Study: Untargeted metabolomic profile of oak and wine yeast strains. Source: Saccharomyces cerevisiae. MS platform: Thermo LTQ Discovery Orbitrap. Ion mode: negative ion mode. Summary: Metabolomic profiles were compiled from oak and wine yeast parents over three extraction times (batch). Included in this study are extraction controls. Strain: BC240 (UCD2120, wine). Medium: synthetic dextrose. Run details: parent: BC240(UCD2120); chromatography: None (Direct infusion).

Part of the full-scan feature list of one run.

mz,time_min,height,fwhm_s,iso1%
216.125,0.06,3.4e4,3,-
96.960,0.07,1.0e6,2,-
338.210,0.07,4.7e4,6,-
360.971,0.08,2.6e5,3,-
168.028,0.08,1.7e5,3,-
328.059,0.08,1.7e5,3,-
287.978,0.08,5.4e4,3,-
294.994,0.08,4.3e4,2,-
164.948,0.08,2.8e4,3,-
217.017,0.09,4.1e5,6,-
390.037,0.09,1.9e5,4,-
216.020,0.09,9.3e4,5,-
426.024,0.09,6.3e4,4,-
411.243,0.09,4.7e4,5,-
164.958,0.09,4.5e4,2,-
540.055,0.09,3.8e4,6,-
391.033,0.10,7.6e5,5,14
125.025,0.10,2.0e5,6,-
85.030,0.10,1.8e5,7,-
154.999,0.10,1.2e5,5,-
173.010,0.10,8.9e4,5,-
294.038,0.10,7.7e4,6,-
285.010,0.10,7.3e4,4,-
309.191,0.10,5.9e4,7,-
565.049,0.10,4.0e4,5,-
338.989,0.10,5.4e5,6,-
216.919,0.10,1.7e5,5,-
303.952,0.10,1.1e5,9,-
218.906,0.10,6.5e4,5,-
238.892,0.10,5.4e4,4,-
178.964,0.10,5.0e4,6,-
266.005,0.10,4.3e4,5,-
174.938,0.10,4.1e4,7,-
160.008,0.10,2.9e4,4,-
259.023,0.11,4.0e5,8,-
265.996,0.11,1.1e5,6,-
367.217,0.11,1.0e5,7,-
310.012,0.11,9.1e4,7,-
205.036,0.11,6.7e4,5,-
158.926,0.11,5.0e4,5,-
281.160,0.11,4.5e4,6,-
434.930,0.11,4.3e4,8,-
341.109,0.11,4.2e4,4,-
307.195,0.12,1.5e6,7,15
216.910,0.12,8.2e5,5,-
98.956,0.12,3.7e5,5,-
299.260,0.12,1.3e5,9,26
392.089,0.12,9.8e4,4,-
368.808,0.12,7.7e4,5,-
97.960,0.12,6.3e4,5,-
340.204,0.12,4.7e4,4,-
374.817,0.12,4.0e4,4,-
442.001,0.12,3.6e4,5,-
397.227,0.12,3.3e4,7,-
111.009,0.13,1.4e6,6,6
293.180,0.13,1.3e6,6,13
265.148,0.13,1.1e6,6,13
379.070,0.13,8.4e5,5,11
194.928,0.13,6.6e5,3,-
378.073,0.13,2.2e5,5,-
191.020,0.13,1.9e5,5,-
129.020,0.13,1.5e5,6,-
143.047,0.13,1.2e5,8,-
352.834,0.13,8.4e4,4,-
187.025,0.13,7.7e4,5,-
196.924,0.13,6.5e4,2,-
98.965,0.13,6.0e4,6,-
323.029,0.13,4.2e4,6,-
394.947,0.13,3.9e4,5,-
266.959,0.13,3.5e4,3,-
103.060,0.13,3.2e4,5,-
316.588,0.13,2.8e4,3,-
96.961,0.14,8.7e6,5,-
279.164,0.14,1.1e6,6,13
79.958,0.14,7.3e5,4,-
311.169,0.14,7.1e5,5,18
325.185,0.14,6.6e5,6,20
272.056,0.14,4.2e5,4,-
194.937,0.14,3.5e5,4,-
393.085,0.14,2.9e5,5,19
404.045,0.14,1.9e5,4,-
297.154,0.14,1.8e5,6,24
323.190,0.14,1.6e5,6,-
309.175,0.14,1.3e5,6,-
229.012,0.14,1.0e5,6,-
353.201,0.14,9.6e4,8,-
271.228,0.14,8.7e4,10,-
234.879,0.14,8.3e4,4,-
241.012,0.14,6.3e4,7,-
234.883,0.14,5.6e4,4,-
183.013,0.14,4.8e4,4,-
99.046,0.14,4.7e4,2,-
244.014,0.14,4.1e4,3,-
243.030,0.14,4.1e4,2,-
251.096,0.14,3.7e4,4,-
126.906,0.14,3.6e4,7,-
164.072,0.14,3.5e4,7,-
241.218,0.14,2.9e4,7,-
232.884,0.15,1.6e6,4,-
283.265,0.15,8.0e5,8,16
255.233,0.15,7.9e5,7,16
306.077,0.15,6.4e5,7,8
277.024,0.15,3.9e5,6,-
227.202,0.15,3.4e5,7,12
78.959,0.15,3.1e5,6,-
339.201,0.15,2.3e5,6,-
232.893,0.15,2.2e5,7,-
168.991,0.15,1.6e5,6,-
272.089,0.15,1.0e5,8,-
184.986,0.15,1.0e5,4,-
171.007,0.15,7.3e4,6,-
195.811,0.15,7.1e4,5,-
289.033,0.15,6.8e4,8,-
114.057,0.15,6.6e4,8,-
390.791,0.15,5.4e4,5,-
138.981,0.15,5.1e4,8,-
346.056,0.15,4.5e4,4,-
339.993,0.15,3.6e4,5,-
317.162,0.15,3.1e4,7,-
495.044,0.15,3.0e4,5,-
281.249,0.15,2.7e5,8,-
88.041,0.15,1.2e5,8,-
130.088,0.15,1.2e5,8,-
205.053,0.15,5.9e4,8,-
115.004,0.15,5.5e4,6,-
133.015,0.15,4.1e4,5,-
254.079,0.15,3.1e4,8,-
132.031,0.16,5.6e5,7,-
128.036,0.16,5.0e5,8,-
87.009,0.16,2.1e5,11,-
321.064,0.16,1.5e5,6,-
335.080,0.16,1.3e5,6,-
281.970,0.16,1.2e5,6,-
270.840,0.16,1.2e5,6,-
254.866,0.16,1.1e5,8,-
363.111,0.16,7.4e4,6,-
145.032,0.16,6.3e4,8,-
406.764,0.16,6.0e4,5,-
145.015,0.16,5.7e4,6,-
270.849,0.16,4.4e4,4,-
303.961,0.16,3.7e4,5,-
146.046,0.17,2.8e6,7,4
102.057,0.17,6.5e5,8,-
101.025,0.17,3.0e5,10,-
376.945,0.17,1.9e5,10,-
277.034,0.17,1.7e5,7,-
188.057,0.17,9.2e4,7,-
383.115,0.17,9.1e4,11,-
450.903,0.17,8.1e4,5,-
134.048,0.17,4.8e4,8,-
244.023,0.17,4.7e4,7,-
228.100,0.17,4.7e4,10,-
302.968,0.17,4.6e4,8,-
171.078,0.17,4.6e4,8,-
147.030,0.17,3.9e4,2,-
316.990,0.17,2.8e4,3,-
155.083,0.17,2.4e4,6,-
113.025,0.18,3.1e5,11,-
247.064,0.18,2.4e5,5,-
354.152,0.18,1.6e5,4,-
115.041,0.18,1.5e5,7,-
280.986,0.18,1.3e5,7,-
326.110,0.18,1.3e5,4,-
175.062,0.18,6.8e4,5,-
113.061,0.18,5.8e4,8,-
357.881,0.18,5.5e4,4,-
369.121,0.18,5.1e4,5,-
147.068,0.18,4.6e4,6,-
276.848,0.18,4.6e4,9,-
217.053,0.18,4.5e4,3,-
275.125,0.18,4.4e4,6,-
269.213,0.18,4.0e4,11,-
85.066,0.18,3.7e4,7,-
121.030,0.18,3.3e4,6,-
314.980,0.18,3.1e4,5,-
210.089,0.18,2.9e4,7,-
174.089,0.19,9.3e5,10,-
325.126,0.19,3.6e5,4,13
89.025,0.19,2.4e5,11,-
344.033,0.19,2.0e5,8,-
319.926,0.19,1.4e5,6,-
116.072,0.19,1.2e5,9,-
143.036,0.19,1.0e5,10,-
292.822,0.19,9.4e4,6,-
217.030,0.19,8.2e4,4,-
297.244,0.19,6.7e4,12,-
195.820,0.19,6.6e4,9,-
382.968,0.19,6.3e4,7,-
95.014,0.19,5.3e4,9,-
117.020,0.19,4.2e4,4,-
144.067,0.19,3.3e4,6,-
310.022,0.19,3.1e4,5,-
199.171,0.19,3.0e4,3,-
269.249,0.19,2.2e4,5,-
215.033,0.19,2.1e5,4,-
71.014,0.19,1.3e5,10,-
119.036,0.19,1.0e5,10,-
59.014,0.19,8.5e4,12,-
341.908,0.19,7.6e4,8,-
713.475,0.19,6.6e4,4,-
308.796,0.19,5.5e4,7,-
281.980,0.19,5.4e4,8,-
280.995,0.19,4.3e4,9,-
313.113,0.19,4.3e4,3,-
783.263,0.19,3.9e4,9,-
145.062,0.20,2.8e6,8,4
131.083,0.20,1.2e6,12,5
179.057,0.20,5.2e5,6,7
184.002,0.20,2.5e5,7,-
127.052,0.20,2.1e5,10,-
227.141,0.20,2.0e5,6,-
218.878,0.20,2.0e5,7,-
187.042,0.20,2.0e5,5,-
359.120,0.20,8.9e4,6,-
157.032,0.20,7.8e4,6,-
298.115,0.20,7.4e4,3,-
101.073,0.20,6.4e4,3,-
316.854,0.20,6.0e4,5,-
282.253,0.20,5.0e4,11,-
329.087,0.20,5.0e4,2,-
187.997,0.20,3.1e4,5,-
367.106,0.21,1.9e6,5,12
366.110,0.21,4.5e5,5,-
118.051,0.21,3.3e5,6,-
307.085,0.21,2.3e5,5,-
173.094,0.21,1.2e5,4,-
398.942,0.21,1.1e5,6,-
133.051,0.21,1.0e5,4,-
215.104,0.21,9.6e4,5,-
180.931,0.21,9.5e4,7,-
277.074,0.21,9.0e4,6,-
306.089,0.21,9.0e4,3,-
383.066,0.21,6.6e4,3,-
180.922,0.21,6.0e4,6,-
246.067,0.21,5.8e4,5,-
213.125,0.21,5.0e4,5,-
300.881,0.21,4.8e4,7,-
85.011,0.21,4.6e4,7,-
127.021,0.21,4.1e4,4,-
122.025,0.21,3.8e4,11,-
160.062,0.21,2.8e4,7,-
267.964,0.22,2.3e5,6,-
279.090,0.22,1.5e5,4,-
302.839,0.22,1.5e5,5,-
161.046,0.22,9.7e4,5,-
258.050,0.22,7.0e4,7,-
201.089,0.22,6.8e4,9,-
325.933,0.22,4.4e4,4,-
278.093,0.22,4.1e4,4,-
159.047,0.22,4.0e4,3,-
172.062,0.22,3.8e4,2,-
154.063,0.23,1.9e5,6,-
104.036,0.23,1.8e5,6,-
251.990,0.23,1.7e5,7,-
286.865,0.23,1.6e5,6,-
142.976,0.23,1.6e5,7,-
229.024,0.23,1.4e5,7,-
284.099,0.23,6.9e4,3,-
175.092,0.23,5.3e4,11,-
225.062,0.23,2.4e5,6,-
213.050,0.23,1.5e5,9,-
242.076,0.23,7.2e4,7,-
164.958,0.23,4.4e4,10,-
370.827,0.23,3.9e4,3,-
164.948,0.23,3.3e4,5,-
237.974,0.23,3.2e4,3,-
316.800,0.23,2.4e4,4,-
216.125,0.24,5.9e4,5,-
253.948,0.24,4.6e4,7,-
74.025,0.24,4.3e4,6,-
242.151,0.24,2.4e4,5,-
128.960,0.25,5.1e5,8,-
147.068,0.26,8.9e4,7,-
236.016,0.26,4.8e4,8,-
485.740,0.26,4.2e4,5,-
173.105,0.27,2.2e5,14,-
202.904,0.27,1.5e5,9,-
145.099,0.27,1.1e5,12,-
270.891,0.28,8.5e4,9,-
257.066,0.28,4.8e4,7,-
740.496,0.28,4.2e4,3,-
186.930,0.28,7.0e4,12,-
241.092,0.32,8.6e4,11,-
158.976,0.32,4.8e4,10,-
68.996,0.32,4.8e4,21,-
94.981,0.32,4.3e4,6,-
112.986,0.32,1.0e6,11,-
199.070,0.32,7.6e4,8,-
195.812,0.32,6.9e4,5,-
299.202,0.32,4.5e4,11,-
213.086,0.33,4.3e4,16,-
262.976,0.33,3.0e4,4,-
317.161,0.34,2.6e4,5,-
171.140,0.35,3.3e4,3,-
316.884,0.36,3.9e4,2,-
182.989,0.36,3.8e4,3,-
195.822,0.36,3.5e4,4,-
173.958,0.36,2.3e4,3,-
425.259,0.36,2.9e4,4,-
250.145,0.36,2.7e4,6,-
262.928,0.37,3.4e4,7,-
396.252,0.38,4.2e4,5,-
485.782,0.39,4.4e4,10,-
352.225,0.39,3.6e4,9,-
412.826,0.39,3.1e4,5,-
420.846,0.40,2.6e4,3,-
262.977,0.41,4.2e4,2,-
316.863,0.41,3.1e4,4,-
294.183,0.41,2.8e4,3,-
333.055,0.42,4.2e4,13,-
94.981,0.45,3.2e4,3,-
222.977,0.47,3.4e4,8,-
171.139,0.48,2.6e4,8,-
339.201,0.50,2.5e4,4,-
485.738,0.51,4.4e4,4,-
680.316,0.51,3.6e4,6,-
316.894,0.52,2.1e4,3,-
374.841,0.53,4.7e4,3,-
699.462,0.53,4.7e4,3,-
783.261,0.53,3.7e4,8,-
330.915,0.53,2.7e4,3,-
197.045,0.53,2.4e4,4,-
309.191,0.54,3.9e4,5,-
334.939,0.54,3.6e4,9,-
400.872,0.54,3.2e4,4,-
198.955,0.54,4.1e4,14,-
158.976,0.54,2.9e4,3,-
294.183,0.55,3.6e4,3,-
215.914,0.56,3.3e4,8,-
392.851,0.58,3.6e4,15,-
332.884,0.58,4.0e4,4,-
87.532,0.58,2.4e4,6,-
325.185,0.59,3.8e4,9,-
216.125,0.59,3.1e4,8,-
227.202,0.60,3.9e4,2,-
412.826,0.62,4.3e4,14,-
396.251,0.63,3.7e4,4,-
299.202,0.64,3.6e4,10,-
309.191,0.67,4.4e4,5,-
162.956,0.67,3.5e4,6,-
